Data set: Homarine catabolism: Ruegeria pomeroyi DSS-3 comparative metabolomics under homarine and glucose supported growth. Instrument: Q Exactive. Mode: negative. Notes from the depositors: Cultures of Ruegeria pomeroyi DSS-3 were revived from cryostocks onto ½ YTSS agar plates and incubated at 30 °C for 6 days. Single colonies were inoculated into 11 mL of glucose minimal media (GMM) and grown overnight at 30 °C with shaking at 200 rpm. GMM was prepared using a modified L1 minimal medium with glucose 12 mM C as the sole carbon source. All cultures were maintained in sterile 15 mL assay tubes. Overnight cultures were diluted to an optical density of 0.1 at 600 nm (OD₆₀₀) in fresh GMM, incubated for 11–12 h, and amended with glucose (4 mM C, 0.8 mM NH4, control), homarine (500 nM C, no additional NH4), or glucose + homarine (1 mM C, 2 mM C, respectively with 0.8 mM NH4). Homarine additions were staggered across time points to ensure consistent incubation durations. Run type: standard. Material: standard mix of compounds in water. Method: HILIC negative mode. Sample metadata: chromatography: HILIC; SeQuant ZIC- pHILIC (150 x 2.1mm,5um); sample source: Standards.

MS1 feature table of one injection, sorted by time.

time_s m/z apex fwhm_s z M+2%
340 205.1593 3.1e5 340 - -
340 159.0667 3.1e5 13 - -
340 122.0349 2.3e5 10 - -
340 147.0666 2.2e5 16 - -
341 235.1211 2.6e5 149 - -
342 171.0668 3.2e5 28 - -
342 131.0353 2.6e5 20 - -
342 121.0397 1.6e5 10 - -
342 100.9846 1.1e5 18 - -
344 104.0306 1.1e5 8 - -
345 100.7607 2.3e5 7 - -
345 93.0334 2.2e5 9 - -
345 281.2486 1.4e5 8 - -
346 123.9100 1.4e5 5 - -
346 123.9553 1.1e5 14 - -
349 105.0447 3.6e5 11 - -
349 130.0400 3.1e5 13 - -
349 100.9449 2.9e5 42 - -
351 107.0240 2.0e5 12 - -
351 84.0079 1.5e5 14 - -
351 119.0338 1.4e5 19 - -
351 91.0209 1.4e5 8 - -
352 61.0361 1.8e5 18 - -
353 221.1543 1.2e5 10 - -
354 101.0767 2.5e5 22 - -
354 100.9706 2.2e5 7 - -
354 61.0169 2.2e5 29 - -
355 336.3274 1.9e5 59 - -
355 154.0865 1.5e5 7 - -
357 154.9464 1.7e5 13 - -
357 226.0540 1.5e5 32 - -
358 239.1400 1.7e5 35 - -
359 163.0616 4.2e5 14 - -
359 159.0667 3.8e5 6 - -
359 134.0349 3.8e5 7 - -
359 148.0507 3.7e5 23 - -
359 123.0553 3.2e5 27 - -
359 122.0349 2.4e5 8 - -
359 99.0189 2.3e5 9 - -
359 157.0510 2.3e5 10 - -
360 121.0509 3.8e5 33 - -
362 203.0557 2.5e5 42 - -
362 199.1698 1.9e5 16 - -
362 473.2823 1.3e5 8 - -
362 123.9577 1.1e5 8 - -
363 214.0797 2.0e5 20 - -
364 281.2488 1.8e5 11 - -
364 104.0306 1.6e5 11 - -
365 101.2866 3.5e5 43 - -
365 100.7608 3.4e5 25 - -
365 96.0080 1.4e5 19 - -
365 248.9733 1.3e5 16 - -
366 226.8716 2.0e5 49 - -
367 61.0007 4.0e5 74 - -
367 123.9122 1.3e5 8 - -
369 71.0126 3.6e5 44 - -
370 95.0240 1.4e5 13 - -
371 150.0664 2.5e5 12 - -
371 136.0506 2.0e5 4 - -
371 119.0338 1.8e5 13 - -
372 110.0348 2.4e5 8 - -
372 100.9692 1.4e5 14 - -
373 93.0334 2.1e5 21 - -
373 157.0149 3.6e5 23 - -
373 133.0509 2.9e5 17 - -
373 107.0240 2.2e5 7 - -
373 138.0663 1.9e5 5 - -
373 61.9981 1.5e5 11 - -
373 227.2014 1.4e5 8 - -
374 115.0753 2.6e5 27 - -
374 101.1174 1.5e5 10 - -
374 100.9283 1.4e5 17 - -
375 226.8677 2.0e5 14 - -
375 289.0928 1.7e5 20 - -
376 293.1760 2.6e5 48 - -
376 184.0066 1.1e5 7 - -
377 100.9705 1.7e5 11 - -
377 115.0024 1.6e5 25 - -
378 100.7607 3.3e5 5 - -
378 103.0298 2.7e5 13 - -
379 210.0589 2.5e5 24 - -
379 171.0667 2.0e5 7 - -
380 221.1544 1.3e5 25 - -
380 91.0209 1.3e5 7 - -
380 123.9595 9.0e4 14 - -
381 146.0715 3.4e5 6 - -
381 99.0076 3.1e5 18 - -
381 163.0617 2.3e5 20 - -
381 214.0802 2.2e5 46 - -
381 101.0594 2.1e5 93 - -
381 173.0824 1.4e5 15 - -
381 248.9732 1.4e5 32 - -
381 281.2488 1.1e5 20 - -
382 100.7609 2.3e5 5 - -
382 169.0975 1.5e5 18 - -
382 101.1172 1.5e5 9 - -
382 172.1336 1.1e5 8 - -
384 117.0545 1.2e5 23 - -
385 216.1236 8.8e4 10 - -
388 100.7608 2.1e5 9 - -
